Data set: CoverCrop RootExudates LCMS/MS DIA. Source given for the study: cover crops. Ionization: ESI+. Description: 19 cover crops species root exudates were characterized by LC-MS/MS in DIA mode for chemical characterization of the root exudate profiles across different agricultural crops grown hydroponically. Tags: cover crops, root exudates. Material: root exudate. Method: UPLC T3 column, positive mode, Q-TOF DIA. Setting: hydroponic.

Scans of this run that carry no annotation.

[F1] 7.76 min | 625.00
84.960/12 91.055/7 105.034/9 115.055/5 128.062/5 152.107/5 201.047/10 219.175/7 236.143/6 266.190/10 268.206/8 279.094/10 280.206/8 298.253/6 300.269/9 301.180/5 302.304/11 312.269/9 313.142/8 329.136/43 330.139/7 335.219/6 355.225/7 356.215/8 357.206/19 372.243/100 373.245/27 399.198/5 404.231/7 425.178/38 426.183/7 441.225/33 442.229/7 536.319/24 537.322/6 569.199/12

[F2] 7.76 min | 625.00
84.960/14 91.054/6 105.034/6 109.102/5 115.055/6 128.063/6 131.086/7 201.047/13 219.175/12 236.143/6 266.190/10 268.206/9 279.094/11 280.206/10 284.238/5 298.253/7 300.269/10 301.180/8 302.304/27 312.269/10 313.142/12 329.136/23 335.219/8 355.227/6 356.214/6 357.204/23 372.243/100 373.246/26 399.197/5 404.231/6 425.178/49 426.183/8 441.224/23 536.319/20 537.321/6 569.200/12

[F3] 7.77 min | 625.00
84.960/16 91.054/10 109.102/8 115.055/6 128.063/6 131.086/11 201.047/16 219.175/14 221.121/6 255.175/9 266.190/12 268.206/10 279.096/15 280.206/12 286.255/7 298.253/8 300.268/13 301.180/13 302.305/48 303.309/8 312.268/11 313.140/16 329.136/17 333.205/6 335.219/10 356.213/6 357.204/26 372.243/100 373.246/26 404.232/6 425.178/60 426.182/9 431.262/7 441.226/13 536.318/16 569.200/13

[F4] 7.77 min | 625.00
84.960/18 91.054/10 109.101/9 115.055/6 128.063/7 131.086/11 201.047/18 219.175/12 250.158/6 255.175/9 266.191/14 268.205/11 279.094/14 280.205/13 282.222/6 298.253/9 300.268/15 301.180/12 302.305/62 303.309/9 312.269/13 313.141/18 329.136/17 333.203/6 335.219/11 357.204/28 372.244/100 373.247/26 397.189/6 404.231/6 425.179/54 426.182/9 431.262/9 441.222/6 536.321/9 569.200/12

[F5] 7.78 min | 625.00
84.960/21 91.054/9 109.101/7 128.062/9 131.085/11 149.024/7 159.081/9 194.155/7 201.046/16 219.175/9 236.144/7 250.161/7 255.175/8 266.191/15 268.206/11 279.095/20 280.206/16 298.253/10 300.269/18 301.181/12 302.305/62 303.309/10 312.268/14 313.142/19 329.136/26 333.204/7 335.220/13 357.205/24 372.243/100 373.247/23 397.184/7 423.199/14 425.179/44 426.182/7 431.260/11 569.200/9

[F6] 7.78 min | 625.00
84.960/22 91.055/12 105.034/9 115.055/9 128.063/9 129.070/9 131.085/9 153.069/8 155.086/9 166.159/7 194.155/15 201.046/21 236.143/8 250.160/10 266.191/15 268.206/13 279.094/22 280.206/17 298.253/10 300.269/19 301.181/10 302.305/58 303.310/9 312.268/14 313.142/20 329.136/57 330.139/9 333.205/9 335.221/14 357.205/21 372.243/100 373.246/24 423.199/36 425.179/34 431.261/13 569.201/10

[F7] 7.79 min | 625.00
77.039/8 84.960/20 91.055/10 105.034/17 115.053/8 128.063/10 129.069/11 153.070/8 155.085/14 166.159/11 194.154/21 201.046/18 236.145/8 250.159/8 266.192/12 268.206/11 279.094/20 280.206/15 284.238/7 298.254/9 300.268/15 302.305/32 312.268/13 313.142/17 329.136/100 330.140/15 334.235/10 335.221/14 357.206/14 372.243/81 373.246/19 423.199/56 424.203/9 425.179/19 431.261/8 577.354/7

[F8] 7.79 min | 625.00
77.039/6 84.960/12 91.054/7 105.034/16 115.055/6 128.062/8 129.069/7 141.070/5 152.063/5 153.070/8 154.077/5 155.086/14 166.160/9 194.154/17 201.047/11 248.144/5 250.159/6 266.191/7 268.206/8 279.095/12 280.207/9 298.255/6 300.269/10 302.305/12 312.269/8 313.141/6 329.136/100 330.140/16 334.235/7 335.220/7 357.206/6 372.244/44 373.247/11 423.200/51 424.204/10 425.181/8

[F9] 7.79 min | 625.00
77.039/6 84.960/8 91.055/4 105.033/16 115.055/5 127.054/3 128.062/7 129.069/8 152.062/4 153.070/8 155.085/14 157.102/5 166.160/6 194.154/12 201.047/7 236.143/3 250.159/5 266.191/4 268.207/5 279.094/7 280.207/4 298.254/3 300.269/7 302.304/4 312.268/6 313.146/4 329.136/100 330.140/16 334.237/4 335.218/4 372.243/27 373.246/7 423.199/39 424.203/7 425.180/5 459.164/4

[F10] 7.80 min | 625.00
77.039/6 84.960/7 91.055/4 105.034/17 115.055/5 127.054/3 128.062/6 129.069/8 141.070/3 152.062/3 153.070/7 154.076/3 155.085/14 157.101/4 166.160/3 183.081/4 194.154/7 201.047/6 201.093/3 250.160/4 258.281/3 266.191/3 268.206/5 279.094/5 280.206/3 300.269/5 312.269/4 313.151/3 329.136/100 330.140/17 335.221/3 372.244/20 373.246/4 423.199/32 424.203/6 425.183/5

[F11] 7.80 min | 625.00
77.039/6 84.960/6 91.055/4 105.034/17 115.055/6 127.054/3 128.062/6 129.069/8 141.070/3 152.061/3 153.070/7 154.077/3 155.086/16 157.101/5 183.081/4 194.154/5 201.046/5 201.092/3 221.121/3 250.159/4 258.281/3 266.190/3 268.206/4 279.094/5 280.206/3 300.269/5 312.269/4 329.136/100 329.320/3 330.140/18 335.223/3 372.243/17 373.247/4 423.199/25 424.203/5 425.179/6

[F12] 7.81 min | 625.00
77.039/6 84.960/5 91.054/4 105.034/17 115.055/5 127.054/3 128.062/6 129.069/8 142.078/3 152.061/3 153.070/6 154.077/3 155.086/15 157.102/4 183.081/3 194.155/3 201.047/5 201.092/3 250.159/4 266.192/3 268.206/3 279.094/5 280.207/3 295.132/3 300.268/4 312.268/4 329.137/100 329.320/3 330.140/17 335.221/3 372.244/15 373.247/4 423.200/20 424.203/3 425.180/9 569.200/3

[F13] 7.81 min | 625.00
77.038/5 84.960/6 91.055/4 105.033/17 115.054/5 127.054/3 128.062/6 129.070/8 152.062/4 153.070/7 154.076/3 155.086/15 157.101/4 183.081/4 201.047/5 201.092/3 250.159/4 266.191/3 268.206/3 279.094/6 280.207/3 289.115/7 295.132/5 300.269/5 312.269/3 329.136/100 330.140/18 335.219/3 343.188/3 372.243/15 373.245/4 423.199/14 425.178/15 569.199/3 577.356/3 609.160/3

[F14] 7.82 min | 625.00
77.039/6 84.960/8 91.055/5 105.034/17 115.055/6 127.055/4 128.062/8 129.069/8 149.024/4 153.069/7 155.085/14 157.102/4 183.081/4 201.047/9 207.065/3 250.160/5 265.108/3 266.191/4 268.206/3 279.095/8 280.208/5 289.115/15 295.132/13 300.269/6 312.269/5 329.136/100 330.140/17 335.220/4 343.188/8 372.244/18 373.247/4 423.200/10 425.179/26 426.184/5 567.276/4 569.198/5

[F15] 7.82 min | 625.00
77.039/6 84.960/10 91.055/8 105.034/17 115.055/7 128.062/8 129.070/10 149.024/6 153.070/6 155.086/15 201.046/13 207.067/7 250.161/7 265.109/7 266.190/7 268.206/5 273.138/5 279.095/13 280.207/6 289.115/33 295.132/29 298.254/5 300.269/9 312.269/7 329.136/100 330.140/16 333.205/6 335.219/6 343.188/18 372.244/25 373.247/7 423.201/8 425.179/43 426.183/8 567.277/14 569.200/6

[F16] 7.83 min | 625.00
84.960/20 91.054/11 105.034/17 115.055/10 128.063/13 129.071/12 149.023/10 155.086/15 201.046/20 207.066/11 250.160/11 265.108/12 266.191/14 268.205/10 273.138/12 279.094/24 280.207/12 289.115/76 295.132/58 300.270/15 312.270/13 329.136/100 330.140/16 333.204/9 335.220/10 343.188/44 367.209/11 372.244/43 373.245/9 425.179/79 426.182/14 561.260/10 563.375/10 567.274/30 569.196/11 609.161/9

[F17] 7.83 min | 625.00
84.960/25 91.055/15 105.034/12 128.063/10 149.025/15 155.086/11 201.047/25 207.066/14 242.154/11 250.159/13 265.107/12 266.191/17 268.205/11 273.138/14 279.094/27 280.207/15 289.115/100 295.132/78 300.269/16 312.268/17 314.285/11 329.137/64 330.140/12 335.219/13 343.188/53 367.209/17 372.244/47 373.247/12 425.179/85 426.183/14 561.256/10 563.376/11 567.275/42 568.277/10 569.200/14 609.158/12

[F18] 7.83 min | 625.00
84.961/24 91.054/11 105.071/10 149.024/11 201.047/24 207.067/14 242.155/12 250.159/12 265.106/11 266.191/18 268.207/10 273.138/15 279.094/27 280.207/12 289.115/100 295.132/79 300.270/15 312.270/16 314.286/11 329.137/37 333.205/12 335.221/13 343.188/49 367.210/19 372.244/44 373.246/13 425.179/62 426.182/12 561.260/13 563.377/12 567.273/43 568.278/11 569.197/11 577.356/12 597.323/10 609.160/14

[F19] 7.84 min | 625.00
84.960/25 91.054/13 105.070/11 128.063/11 149.024/11 201.047/29 207.065/11 242.155/14 250.161/15 265.105/11 266.191/17 268.205/12 273.137/12 279.094/28 280.208/15 289.115/100 290.118/10 295.132/83 298.254/11 300.269/16 312.269/18 314.286/10 329.137/30 333.204/14 335.221/11 343.188/45 367.210/19 372.243/43 373.247/12 425.178/46 561.259/12 563.377/15 567.274/43 569.197/11 597.324/19 609.160/16

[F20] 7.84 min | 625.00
84.960/27 91.055/16 128.063/14 129.069/12 149.024/13 201.047/36 207.066/14 242.154/17 250.160/21 265.109/17 266.191/21 268.207/14 273.138/16 279.095/30 280.206/15 282.224/12 289.115/100 295.132/93 298.254/13 300.269/19 312.269/21 329.137/48 333.204/17 335.220/15 343.190/34 367.211/16 372.244/46 373.247/14 425.180/33 441.226/22 563.377/19 567.275/42 569.200/13 577.352/12 597.325/37 609.159/26

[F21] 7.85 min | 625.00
84.960/30 91.055/21 105.071/17 115.055/18 128.063/23 129.070/19 131.086/17 155.086/27 201.047/27 207.065/16 250.159/22 265.108/16 266.190/21 268.207/19 279.094/32 280.207/18 282.223/16 289.115/96 295.132/96 300.270/21 312.269/25 327.231/19 329.137/100 330.141/20 333.203/18 343.188/24 372.244/50 373.246/16 425.181/21 441.225/59 563.377/29 567.275/37 569.199/17 597.325/50 598.327/17 609.159/31

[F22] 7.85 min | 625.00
77.039/10 84.960/16 91.055/16 105.034/11 115.055/15 127.055/9 128.062/17 129.070/16 131.085/11 153.070/13 155.086/26 159.044/15 201.046/18 207.066/11 250.160/14 266.190/11 279.094/20 280.207/10 289.115/44 295.131/52 300.269/11 312.269/14 327.232/16 329.136/100 330.140/19 355.227/13 372.244/28 373.247/12 441.225/57 442.229/12 463.208/12 563.377/17 567.274/19 569.202/11 597.325/33 609.159/23

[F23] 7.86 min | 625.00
77.039/9 84.960/11 91.055/10 105.034/11 115.055/14 127.054/8 128.062/14 129.070/13 153.070/14 155.085/23 157.101/8 159.045/14 201.047/12 207.067/8 250.159/9 266.191/8 268.207/8 279.095/13 281.225/8 289.116/27 295.133/34 300.269/8 312.269/10 327.231/12 329.136/100 330.140/17 372.243/17 373.247/8 441.224/44 442.228/8 463.208/12 563.376/13 567.273/9 569.197/8 597.322/18 609.159/15

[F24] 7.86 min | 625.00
77.039/9 84.960/10 91.055/8 105.033/8 115.054/11 127.054/7 128.062/13 129.070/14 131.050/8 131.085/6 152.062/6 153.070/12 155.086/24 157.101/6 159.044/16 201.047/9 250.160/7 266.192/7 268.208/6 279.094/11 289.115/18 295.132/20 300.268/6 312.270/7 327.231/8 329.136/100 330.140/17 355.227/6 372.244/14 441.225/29 463.207/7 563.377/12 567.276/7 569.198/6 597.325/9 609.159/11

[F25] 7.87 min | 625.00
77.039/7 84.960/9 91.055/8 103.055/5 105.034/9 115.054/9 127.055/6 128.063/12 129.070/12 131.050/7 152.063/7 153.070/12 154.077/5 155.086/22 157.102/5 159.044/15 201.047/9 250.159/5 266.192/5 268.208/5 279.094/9 280.207/5 289.115/13 295.131/14 300.270/5 312.270/6 327.234/5 329.137/100 330.140/17 372.244/13 441.225/15 463.208/6 497.180/6 563.377/14 569.201/5 609.161/8

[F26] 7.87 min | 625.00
77.039/8 84.960/10 91.055/7 95.049/4 105.035/9 115.055/10 121.029/5 127.055/6 128.062/11 129.070/11 131.050/6 152.062/6 153.070/11 155.086/21 157.102/5 159.044/13 201.048/8 207.066/5 250.159/5 266.190/5 268.208/6 279.095/9 280.208/5 289.115/12 295.132/14 300.270/6 312.269/6 329.137/100 330.141/18 372.245/13 441.229/7 463.207/4 497.181/5 563.378/16 569.199/6 609.161/6

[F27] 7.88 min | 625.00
77.040/8 84.960/12 91.055/7 105.033/9 115.054/9 127.055/6 128.062/11 129.070/11 131.049/6 152.063/6 153.070/10 155.086/22 157.101/5 159.044/14 201.048/9 207.067/5 265.109/4 266.191/5 268.206/6 279.094/8 280.207/7 289.115/13 295.133/12 298.255/5 300.270/7 312.269/7 314.285/6 329.137/100 330.140/16 335.220/6 372.245/13 409.185/9 563.378/23 564.380/5 569.198/7 609.160/6

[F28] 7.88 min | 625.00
77.039/8 84.960/16 91.055/9 105.034/9 115.055/11 128.063/10 129.070/12 152.062/6 153.070/11 155.086/19 159.045/14 201.047/16 207.066/8 236.144/9 262.160/7 266.192/8 268.207/8 279.094/15 280.206/7 289.115/14 295.132/13 300.269/9 312.270/10 314.285/7 329.136/100 330.140/17 333.204/6 335.220/7 372.244/16 373.282/6 409.184/26 489.303/8 563.377/34 564.381/8 569.200/12 609.161/10

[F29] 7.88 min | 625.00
77.039/10 84.960/24 91.055/14 115.055/13 128.063/13 129.070/13 153.070/11 155.086/22 201.048/25 203.107/13 207.066/13 236.144/17 262.160/12 266.191/10 268.207/13 279.094/25 280.207/11 289.116/19 295.133/18 300.269/14 312.270/14 314.287/12 329.137/100 330.140/16 333.205/10 335.221/15 372.245/27 373.282/19 409.184/83 410.188/15 476.170/15 489.303/12 563.377/68 564.382/16 569.201/23 609.160/17

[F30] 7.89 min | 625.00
84.960/18 91.055/9 115.055/7 128.063/6 149.024/8 155.087/8 201.047/17 203.106/11 207.066/10 221.121/9 236.143/18 262.159/7 265.107/7 268.207/10 279.094/18 280.206/9 289.115/11 295.134/11 298.254/7 300.270/11 312.268/9 314.285/7 329.137/40 333.203/6 335.220/11 372.245/18 373.283/17 401.175/11 409.184/100 410.188/19 476.169/16 489.305/12 563.377/53 564.381/14 569.200/20 609.160/12
